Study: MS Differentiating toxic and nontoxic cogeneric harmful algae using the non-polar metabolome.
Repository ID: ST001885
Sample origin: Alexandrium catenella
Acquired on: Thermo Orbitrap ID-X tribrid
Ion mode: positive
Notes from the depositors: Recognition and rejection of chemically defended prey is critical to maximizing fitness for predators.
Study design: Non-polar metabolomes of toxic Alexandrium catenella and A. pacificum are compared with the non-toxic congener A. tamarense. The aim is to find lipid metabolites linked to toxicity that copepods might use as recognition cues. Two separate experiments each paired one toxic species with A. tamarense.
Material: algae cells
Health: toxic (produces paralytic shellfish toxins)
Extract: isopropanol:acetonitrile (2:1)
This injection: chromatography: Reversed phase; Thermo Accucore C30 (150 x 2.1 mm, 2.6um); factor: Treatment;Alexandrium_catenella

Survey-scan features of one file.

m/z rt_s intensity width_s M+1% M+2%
634.541 344 3.9e5 6 45 -
849.517 344 3.9e6 5 76 17
936.622 344 1.2e6 4 69 25
1420.049 344 1.0e6 3 90 51
1507.155 344 3.9e5 3 99 51
660.577 344 3.8e5 6 35 -
788.625 345 1.4e6 5 44 14
950.637 345 6.1e5 5 84 35
771.533 345 4.0e5 8 - -
907.522 346 4.0e6 5 71 17
1029.654 346 4.5e5 6 43 -
912.693 346 4.1e5 5 65 20
938.541 346 3.3e6 4 - -
924.729 346 3.0e6 7 64 21
942.549 346 2.8e6 5 35 7
766.577 346 2.0e6 7 54 16
1878.088 346 1.1e6 4 150 -
982.771 346 4.9e5 6 62 19
961.530 347 2.5e6 5 73 21
686.572 347 2.0e6 4 49 11
814.641 347 1.4e6 5 52 13
794.608 347 4.1e5 8 78 23
1038.739 347 3.3e6 4 69 24
1108.817 348 4.0e6 5 74 32
1122.833 348 2.4e6 5 76 33
1066.770 348 2.2e6 5 76 32
1043.695 349 8.0e5 6 69 32
758.222 351 3.5e6 4 50 39
826.598 351 6.0e5 4 54 14
854.629 351 3.9e5 4 59 17
984.606 351 6.4e5 4 70 25
608.645 352 4.0e5 6 - -
615.496 352 9.2e5 5 41 6
610.541 353 1.6e6 5 35 8
507.525 353 6.4e5 6 35 8
974.539 353 5.1e5 5 68 13
594.630 353 5.0e5 6 51 11
734.593 353 3.8e5 8 55 12
479.392 354 6.7e5 31 16 -
648.713 355 5.2e5 8 49 11
